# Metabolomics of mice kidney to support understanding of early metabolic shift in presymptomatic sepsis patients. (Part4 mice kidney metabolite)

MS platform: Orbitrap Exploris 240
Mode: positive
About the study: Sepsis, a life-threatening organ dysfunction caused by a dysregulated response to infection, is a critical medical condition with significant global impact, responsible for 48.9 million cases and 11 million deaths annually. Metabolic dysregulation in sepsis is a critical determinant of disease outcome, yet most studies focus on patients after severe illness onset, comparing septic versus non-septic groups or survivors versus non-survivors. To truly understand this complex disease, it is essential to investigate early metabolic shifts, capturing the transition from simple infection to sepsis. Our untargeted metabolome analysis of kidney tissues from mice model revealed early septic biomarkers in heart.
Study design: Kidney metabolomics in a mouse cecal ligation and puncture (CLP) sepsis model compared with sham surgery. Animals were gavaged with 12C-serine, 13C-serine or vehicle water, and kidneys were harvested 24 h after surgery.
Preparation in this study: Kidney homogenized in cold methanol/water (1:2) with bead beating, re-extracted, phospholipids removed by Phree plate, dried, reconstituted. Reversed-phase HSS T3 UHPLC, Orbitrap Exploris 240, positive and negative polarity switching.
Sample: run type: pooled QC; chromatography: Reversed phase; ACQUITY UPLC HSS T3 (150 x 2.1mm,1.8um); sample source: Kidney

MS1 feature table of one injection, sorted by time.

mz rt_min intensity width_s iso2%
324.190 6.61 6.6e5 3 -
288.192 6.61 6.3e5 3 -
712.869 6.61 6.3e5 3 -
574.319 6.61 6.1e5 3 -
497.480 6.61 5.9e5 3 -
627.371 6.61 5.6e5 3 -
699.919 6.61 4.8e5 3 -
490.286 6.61 4.7e5 3 -
670.414 6.61 4.1e5 3 -
368.161 6.61 3.9e5 3 -
771.435 6.61 3.8e5 3 -
522.339 6.61 3.8e5 3 -
247.144 6.61 3.7e5 3 -
637.078 6.63 1.7e6 3 -
413.756 6.63 6.8e5 3 -
561.049 6.63 6.3e5 3 -
727.331 6.63 5.7e5 3 -
637.579 6.63 5.1e5 3 -
580.320 6.63 4.5e5 3 -
187.097 6.63 4.2e5 3 -
405.216 6.63 3.7e5 4 -
619.814 6.63 3.5e5 3 -
753.397 6.63 3.2e5 3 -
411.221 6.63 2.9e5 5 -
772.421 6.63 2.9e5 3 -
853.438 6.64 1.8e6 3 -
794.921 6.64 1.7e6 3 -
640.581 6.64 1.6e6 3 -
373.245 6.64 1.6e6 4 -
640.331 6.64 1.6e6 2 -
255.132 6.64 1.2e6 3 -
693.427 6.64 1.0e6 3 -
580.070 6.64 8.2e5 3 -
561.299 6.64 7.9e5 3 -
772.757 6.64 6.8e5 3 -
553.659 6.64 6.8e5 3 -
395.227 6.64 6.7e5 4 -
521.748 6.64 6.6e5 3 -
524.794 6.64 6.2e5 3 -
806.895 6.64 5.1e5 3 -
503.298 6.64 4.6e5 3 -
747.730 6.64 4.4e5 3 -
568.346 6.64 4.4e5 3 -
389.240 6.64 4.0e5 3 -
748.399 6.64 3.9e5 3 -
845.437 6.64 3.9e5 3 -
753.147 6.64 3.8e5 3 -
709.386 6.64 3.4e5 3 -
830.093 6.64 3.3e5 3 -
216.063 6.65 1.4e6 3 -
346.180 6.65 1.3e6 3 -
399.128 6.65 1.3e6 3 -
623.843 6.65 1.2e6 4 -
623.591 6.65 8.7e5 4 -
831.411 6.65 6.4e5 3 -
746.134 6.65 5.5e5 3 -
831.217 6.65 5.2e5 2 -
634.945 6.65 5.1e5 3 -
778.417 6.65 4.1e5 5 -
283.127 6.65 3.7e5 3 -
829.409 6.65 3.4e5 3 -
680.368 6.65 3.3e5 3 -
831.460 6.65 3.2e5 4 -
328.223 6.66 2.1e6 3 -
668.875 6.66 1.9e6 3 -
675.387 6.66 1.6e6 3 -
662.347 6.66 1.2e6 3 -
754.918 6.66 1.2e6 3 -
663.328 6.66 1.2e6 4 -
318.202 6.66 9.8e5 3 -
642.373 6.66 9.1e5 3 -
698.848 6.66 6.2e5 3 -
608.296 6.66 6.2e5 3 -
596.328 6.66 6.2e5 3 -
359.229 6.66 5.6e5 6 -
413.276 6.66 4.8e5 4 -
281.099 6.66 4.7e5 3 -
705.365 6.66 3.1e5 5 -
381.211 6.66 2.9e5 5 -
356.162 6.66 2.9e5 3 -
350.206 6.66 2.6e5 5 -
262.165 6.66 2.4e5 3 -
338.205 6.67 1.6e6 5 -
853.477 6.67 1.4e6 3 -
203.139 6.67 1.3e6 3 -
382.245 6.67 1.3e6 5 -
516.339 6.67 1.1e6 3 -
906.973 6.67 1.0e6 3 -
227.175 6.67 9.8e5 5 -
612.313 6.67 8.8e5 4 -
708.740 6.67 6.8e5 3 -
529.980 6.67 6.5e5 3 -
794.968 6.67 6.0e5 3 -
598.657 6.67 4.9e5 3 -
799.926 6.67 4.3e5 5 -
508.275 6.67 3.1e5 3 -
437.239 6.67 3.0e5 3 -
799.676 6.67 2.9e5 6 -
825.954 6.68 1.3e6 3 -
290.150 6.68 1.2e6 3 -
261.144 6.68 9.7e5 3 -
524.783 6.68 9.6e5 3 -
814.430 6.68 6.9e5 3 -
346.197 6.68 5.3e5 3 -
276.126 6.68 4.9e5 3 -
720.148 6.68 4.4e5 3 -
633.869 6.68 3.0e5 5 -
444.282 6.68 2.5e5 9 -
741.384 6.69 2.2e6 3 -
172.097 6.69 1.7e6 3 -
534.309 6.69 1.4e6 3 -
814.180 6.69 1.2e6 3 -
609.656 6.69 9.4e5 3 -
463.751 6.69 8.5e5 3 -
734.432 6.69 8.1e5 3 -
601.356 6.69 7.4e5 3 -
648.365 6.69 7.3e5 3 -
590.969 6.69 6.9e5 3 -
560.402 6.69 6.8e5 3 -
630.361 6.69 6.4e5 2 -
640.293 6.69 6.2e5 3 -
185.128 6.69 4.8e5 6 -
199.180 6.69 4.8e5 4 -
424.729 6.69 4.8e5 3 -
754.406 6.69 3.5e5 3 -
566.694 6.69 3.4e5 3 -
403.255 6.69 3.0e5 7 -
918.466 6.69 2.6e5 4 -
146.117 6.70 2.1e6 3 -
711.926 6.70 2.1e6 3 -
375.130 6.70 1.7e6 3 -
224.084 6.70 1.7e6 2 -
239.137 6.70 1.6e6 3 -
594.312 6.70 1.3e6 3 -
804.415 6.70 1.1e6 3 -
588.306 6.70 9.6e5 3 -
783.737 6.70 9.5e5 3 -
596.290 6.70 8.1e5 3 -
588.055 6.70 7.2e5 3 -
596.039 6.70 7.1e5 3 -
397.112 6.70 6.7e5 3 -
360.213 6.70 6.2e5 3 -
794.382 6.70 6.1e5 3 -
366.202 6.70 5.5e5 5 -
289.116 6.70 4.9e5 3 -
643.734 6.70 3.7e5 3 -
717.362 6.70 3.0e5 3 -
756.388 6.70 2.9e5 3 -
400.186 6.70 2.6e5 4 -
207.057 6.70 2.5e5 3 -
243.170 6.71 2.0e6 3 -
781.082 6.71 1.7e6 3 -
674.051 6.71 1.6e6 3 -
804.664 6.71 1.2e6 3 -
354.200 6.71 1.1e6 3 -
393.757 6.71 9.3e5 3 -
336.138 6.71 9.0e5 3 -
391.201 6.71 7.1e5 3 -
506.041 6.71 6.4e5 4 -
412.210 6.71 5.2e5 4 -
655.341 6.71 5.1e5 4 -
506.292 6.71 4.8e5 3 -
537.307 6.71 4.5e5 3 -
805.459 6.71 4.4e5 5 -
360.195 6.71 4.4e5 3 -
550.288 6.71 4.2e5 3 -
732.438 6.71 4.0e5 4 -
447.281 6.71 3.9e5 3 -
599.654 6.71 3.4e5 3 -
765.653 6.71 3.4e5 4 -
793.921 6.71 3.3e5 3 -
627.347 6.71 3.2e5 3 -
515.320 6.71 3.1e5 3 -
554.811 6.71 2.6e5 5 -
721.399 6.71 2.6e5 3 -
520.333 6.73 1.8e6 3 -
696.169 6.73 1.3e6 3 -
297.142 6.73 1.2e6 3 -
559.344 6.73 1.0e6 3 -
695.919 6.73 9.9e5 3 -
586.816 6.73 9.6e5 3 -
541.295 6.73 6.7e5 3 -
430.265 6.73 5.5e5 5 -
670.911 6.73 4.9e5 3 -
904.253 6.73 4.8e5 3 -
904.505 6.73 4.5e5 3 -
927.555 6.73 4.0e5 3 -
702.715 6.73 3.9e5 5 -
765.400 6.73 3.2e5 3 -
701.373 6.73 2.8e5 3 -
510.320 6.74 1.0e6 3 -
269.147 6.74 9.7e5 3 -
723.805 6.74 8.3e5 3 -
591.810 6.74 7.9e5 3 -
723.604 6.74 6.8e5 3 -
275.113 6.74 5.3e5 6 -
724.005 6.74 5.2e5 3 -
186.149 6.74 4.6e5 3 -
378.203 6.74 3.7e5 3 -
799.426 6.74 3.1e5 6 -
